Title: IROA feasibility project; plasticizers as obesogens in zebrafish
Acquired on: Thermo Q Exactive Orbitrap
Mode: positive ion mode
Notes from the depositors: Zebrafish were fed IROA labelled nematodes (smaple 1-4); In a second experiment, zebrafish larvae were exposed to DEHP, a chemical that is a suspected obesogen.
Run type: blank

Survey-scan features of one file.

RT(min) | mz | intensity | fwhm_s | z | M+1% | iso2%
15.56 | 433.989 | 4.6e4 | 5 | - | - | -
15.56 | 434.464 | 4.8e4 | 8 | - | - | -
15.57 | 83.056 | 2.4e4 | 4 | - | - | -
15.57 | 311.255 | 3.8e4 | 5 | - | - | -
15.57 | 998.282 | 2.1e4 | 9 | - | - | -
15.58 | 407.182 | 2.5e4 | 26 | - | - | -
15.58 | 999.283 | 2.1e4 | 21 | - | - | -
15.58 | 306.299 | 1.9e4 | 3 | - | - | -
15.58 | 135.080 | 9.2e4 | 3 | - | - | -
15.58 | 119.086 | 4.3e4 | 3 | - | - | -
15.58 | 289.273 | 3.5e4 | 3 | - | - | -
15.59 | 393.297 | 2.8e4 | 7 | 1 | 35 | -
15.60 | 112.519 | 1.7e4 | 2 | - | - | -
15.60 | 84.058 | 4.9e4 | 5 | - | - | -
15.60 | 83.080 | 3.5e4 | 36 | - | - | -
15.60 | 998.294 | 2.2e4 | 7 | - | - | -
15.60 | 399.215 | 1.9e4 | 5 | - | - | -
15.60 | 459.300 | 2.9e4 | 8 | - | - | -
15.60 | 377.230 | 2.0e4 | 3 | - | - | -
15.61 | 371.315 | 4.8e4 | 7 | 1 | 23 | -
15.61 | 311.294 | 9.7e4 | 3 | 1 | 21 | -
15.61 | 927.264 | 2.5e4 | 17 | - | - | -
15.62 | 333.276 | 2.7e4 | 3 | 1 | 15 | -
15.62 | 85.076 | 7.9e4 | 1 | - | - | -
15.62 | 328.322 | 3.6e4 | 4 | - | - | -
15.63 | 476.327 | 3.2e4 | 9 | - | - | -
15.63 | 102.535 | 2.8e4 | 4 | - | - | -
15.64 | 924.270 | 5.7e4 | 20 | - | - | -
15.64 | 326.314 | 2.0e4 | 17 | - | - | -
15.65 | 85.076 | 6.7e4 | 1 | - | - | -
15.65 | 90.507 | 2.8e4 | 2 | - | - | -
15.65 | 299.257 | 1.9e4 | 5 | - | - | -
15.66 | 102.535 | 2.7e4 | 3 | - | - | -
15.67 | 355.068 | 3.7e4 | 3 | 1 | 23 | -
15.67 | 81.520 | 3.5e4 | 3 | - | - | -
15.67 | 224.063 | 2.3e4 | 2 | - | - | -
15.67 | 394.204 | 2.0e4 | 15 | - | - | -
15.67 | 73.044 | 1.9e4 | 10 | - | - | -
15.68 | 519.136 | 1.3e5 | 3 | 1 | 52 | 33
15.68 | 537.148 | 8.1e4 | 3 | - | - | -
15.68 | 190.071 | 5.8e4 | 3 | - | - | -
15.68 | 538.147 | 5.0e4 | 2 | - | - | -
15.68 | 167.055 | 4.1e4 | 3 | - | - | -
15.68 | 149.044 | 3.6e4 | 3 | - | - | -
15.68 | 568.188 | 3.2e4 | 3 | 1 | 53 | 45
15.68 | 218.919 | 2.1e4 | 25 | - | - | -
15.68 | 225.060 | 1.6e4 | 3 | - | - | -
15.68 | 84.057 | 5.2e4 | 2 | - | - | -
15.68 | 582.208 | 4.4e4 | 3 | 1 | 55 | 35
15.68 | 297.080 | 4.1e4 | 3 | 1 | 28 | -
15.68 | 539.147 | 3.4e4 | 2 | 1 | 37 | -
15.68 | 446.121 | 2.7e4 | 15 | - | - | -
15.68 | 429.261 | 2.1e4 | 3 | - | - | -
15.68 | 454.241 | 2.0e4 | 39 | - | - | -
15.68 | 112.519 | 1.8e4 | 1 | - | - | -
15.68 | 352.338 | 1.8e4 | 11 | - | - | -
15.69 | 387.130 | 3.0e4 | 3 | - | - | -
15.69 | 122.071 | 2.6e4 | 23 | - | - | -
15.69 | 447.117 | 1.7e4 | 9 | - | - | -
15.70 | 778.426 | 2.6e4 | 2 | 1 | 59 | -
15.70 | 90.526 | 1.0e5 | 3 | - | - | -
15.70 | 109.022 | 1.7e4 | 3 | - | - | -
15.70 | 90.506 | 2.7e4 | 1 | - | - | -
15.70 | 149.082 | 1.6e4 | 6 | - | - | -
15.71 | 71.085 | 7.9e4 | 1 | - | - | -
15.71 | 83.080 | 4.9e4 | 6 | - | - | -
15.71 | 132.531 | 2.1e4 | 4 | - | - | -
15.71 | 112.519 | 1.9e4 | 1 | - | - | -
15.71 | 100.510 | 2.5e4 | 3 | - | - | -
15.71 | 438.233 | 2.3e4 | 4 | - | - | -
15.71 | 383.330 | 2.1e4 | 33 | - | - | -
15.71 | 285.242 | 1.9e4 | 2 | - | - | -
15.71 | 147.053 | 1.7e4 | 2 | - | - | -
15.72 | 325.309 | 5.5e4 | 37 | - | - | -
15.72 | 925.270 | 4.6e4 | 18 | 1 | 90 | -
15.72 | 115.573 | 2.4e4 | 17 | - | - | -
15.72 | 253.290 | 2.2e4 | 2 | - | - | -
15.72 | 705.582 | 2.0e4 | 22 | - | - | -
15.72 | 307.188 | 1.9e4 | 2 | - | - | -
15.72 | 447.346 | 1.8e4 | 1 | - | - | -
15.72 | 146.071 | 1.6e4 | 3 | - | - | -
15.72 | 81.520 | 4.6e4 | 8 | - | - | -
15.72 | 83.056 | 4.4e4 | 7 | - | - | -
15.72 | 565.423 | 3.1e4 | 45 | - | - | -
15.72 | 102.066 | 2.5e4 | 2 | - | - | -
15.73 | 94.065 | 4.7e4 | 316 | - | - | -
15.73 | 108.081 | 3.8e4 | 25 | - | - | -
15.73 | 407.181 | 3.0e4 | 1 | - | - | -
15.73 | 122.924 | 2.1e4 | 5 | - | - | -
15.73 | 187.126 | 8.1e4 | 492 | - | - | -
15.73 | 241.919 | 2.6e4 | 3 | - | - | -
15.73 | 133.076 | 2.6e4 | 64 | - | - | -
15.73 | 107.967 | 6.4e4 | 82 | - | - | -
15.73 | 79.388 | 2.6e4 | 10 | - | - | -
15.73 | 420.333 | 2.4e4 | 1 | - | - | -
15.74 | 84.057 | 6.9e4 | 3 | - | - | -
15.74 | 85.101 | 5.4e4 | 3 | - | - | -
15.74 | 243.382 | 5.8e4 | 1 | - | - | -
15.74 | 370.354 | 5.2e4 | 109 | - | - | -
15.74 | 111.522 | 3.5e4 | 9 | - | - | -
15.75 | 243.187 | 6.9e4 | 2 | - | - | -
15.75 | 721.572 | 4.8e4 | 19 | - | - | -
15.75 | 257.302 | 3.1e4 | 8 | - | - | -
15.75 | 116.053 | 3.1e4 | 2 | - | - | -
15.75 | 235.205 | 7.6e4 | 3 | - | - | -
15.75 | 85.101 | 5.7e4 | 1 | - | - | -
15.75 | 83.041 | 4.8e4 | 8 | - | - | -
15.75 | 394.204 | 3.7e4 | 1 | - | - | -
15.75 | 242.648 | 3.5e4 | 2 | - | - | -
15.75 | 211.206 | 3.4e4 | 2 | - | - | -
15.75 | 110.023 | 1.6e4 | 13 | - | - | -
15.76 | 81.045 | 1.3e5 | 1 | - | - | -
15.76 | 304.298 | 1.1e5 | 4 | - | - | -
15.76 | 434.477 | 4.4e4 | 1 | - | - | -
15.76 | 389.267 | 4.2e4 | 5 | - | - | -
15.76 | 199.205 | 2.7e4 | 12 | - | - | -
15.76 | 219.175 | 7.6e4 | 3 | - | - | -
15.77 | 243.390 | 5.4e4 | 1 | - | - | -
15.77 | 328.322 | 2.5e4 | 2 | - | - | -
15.77 | 356.350 | 6.7e4 | 8 | - | - | -
15.77 | 208.890 | 2.3e4 | 4 | - | - | -
15.77 | 90.526 | 1.2e5 | 14 | - | - | -
15.77 | 80.948 | 1.0e5 | 107 | - | - | -
15.77 | 316.283 | 3.4e4 | 8 | - | - | -
15.77 | 213.111 | 3.2e4 | 2 | - | - | -
15.78 | 79.385 | 2.2e4 | 10 | - | - | -
15.78 | 269.248 | 2.7e4 | 7 | - | - | -
15.78 | 99.531 | 1.1e5 | 3 | - | - | -
15.78 | 96.056 | 2.5e4 | 2 | - | - | -
15.79 | 123.079 | 6.5e4 | 1 | - | - | -
15.79 | 241.890 | 6.2e4 | 3 | - | - | -
15.79 | 242.684 | 4.1e4 | 3 | - | - | -
15.79 | 128.118 | 3.1e4 | 1 | - | - | -
15.79 | 107.060 | 2.7e4 | 2 | - | - | -
15.79 | 112.087 | 2.4e4 | 1 | - | - | -
15.79 | 163.098 | 2.3e4 | 2 | - | - | -
15.79 | 114.073 | 2.2e4 | 1 | - | - | -
15.79 | 102.068 | 1.9e4 | 1 | - | - | -
15.79 | 74.096 | 7.8e4 | 296 | - | - | -
15.79 | 172.152 | 3.6e4 | 2 | - | - | -
15.79 | 122.071 | 3.5e4 | 2 | - | - | -
15.79 | 108.055 | 3.4e4 | 2 | - | - | -
15.79 | 434.466 | 6.1e4 | 2 | - | - | -
15.79 | 111.522 | 3.6e4 | 5 | - | - | -
15.80 | 115.075 | 2.0e4 | 2 | - | - | -
15.80 | 925.278 | 4.0e4 | 3 | - | - | -
15.81 | 998.291 | 1.9e4 | 2 | - | - | -
15.81 | 331.283 | 9.1e4 | 3 | 1 | 23 | -
15.81 | 83.080 | 4.7e4 | 6 | - | - | -
15.81 | 90.507 | 3.2e4 | 1 | - | - | -
15.81 | 407.182 | 2.0e4 | 2 | - | - | -
15.82 | 213.159 | 2.7e4 | 78 | - | - | -
15.82 | 94.040 | 2.0e4 | 4 | - | - | -
15.82 | 164.930 | 1.9e4 | 2 | - | - | -
15.82 | 167.118 | 1.9e4 | 1 | - | - | -
15.82 | 145.122 | 1.8e4 | 2 | - | - | -
15.82 | 422.290 | 1.2e5 | 3 | 1 | 30 | -
15.82 | 427.243 | 1.2e5 | 3 | 1 | 26 | -
15.82 | 646.539 | 5.3e4 | 2 | 1 | 34 | -
15.82 | 270.277 | 5.2e4 | 3 | - | - | -
15.82 | 459.300 | 3.9e4 | 6 | - | - | -
15.82 | 102.535 | 2.8e4 | 2 | - | - | -
15.82 | 450.318 | 2.2e4 | 2 | - | - | -
15.82 | 185.115 | 2.2e4 | 1 | - | - | -
15.82 | 119.086 | 1.7e4 | 4 | - | - | -
15.82 | 405.262 | 1.1e5 | 2 | 1 | 22 | -
15.82 | 109.101 | 3.6e4 | 3 | - | - | -
15.82 | 83.056 | 3.5e4 | 2 | - | - | -
15.83 | 924.269 | 4.7e4 | 7 | - | - | -
15.83 | 155.143 | 1.6e4 | 2 | - | - | -
15.83 | 243.383 | 2.9e4 | 3 | - | - | -
15.83 | 147.052 | 2.0e4 | 3 | - | - | -
15.84 | 99.531 | 1.1e5 | 8 | - | - | -
15.84 | 83.040 | 4.5e4 | 3 | - | - | -
15.84 | 89.008 | 1.6e4 | 3 | - | - | -
15.84 | 85.076 | 4.5e4 | 1 | - | - | -
15.84 | 925.270 | 3.6e4 | 11 | - | - | -
15.84 | 438.234 | 3.3e4 | 5 | - | - | -
15.84 | 123.080 | 3.0e4 | 1 | - | - | -
15.84 | 283.261 | 2.0e4 | 5 | - | - | -
15.84 | 259.205 | 1.8e4 | 3 | - | - | -
15.84 | 90.507 | 2.5e4 | 5 | - | - | -
15.84 | 326.314 | 2.0e4 | 2 | - | - | -
15.84 | 359.316 | 1.7e4 | 3 | - | - | -
15.85 | 90.976 | 1.2e5 | 17 | - | - | -
15.85 | 157.122 | 2.1e4 | 18 | - | - | -
15.85 | 179.063 | 1.8e4 | 1 | - | - | -
15.85 | 434.464 | 5.3e4 | 3 | 1 | 36 | -
15.85 | 476.328 | 3.4e4 | 7 | 1 | 40 | -
15.85 | 301.238 | 2.9e4 | 2 | - | - | -
15.85 | 297.278 | 2.5e4 | 4 | - | - | -
15.85 | 132.531 | 2.5e4 | 1 | - | - | -
15.85 | 213.222 | 1.6e4 | 2 | - | - | -
15.86 | 83.082 | 3.8e4 | 4 | - | - | -
15.86 | 447.345 | 2.4e4 | 13 | - | - | -
15.86 | 331.334 | 1.9e4 | 36 | - | - | -
15.86 | 181.988 | 1.8e4 | 1 | - | - | -
15.86 | 195.123 | 1.6e4 | 2 | - | - | -
15.86 | 927.260 | 2.2e4 | 8 | - | - | -
15.86 | 629.195 | 1.9e4 | 3 | - | - | -
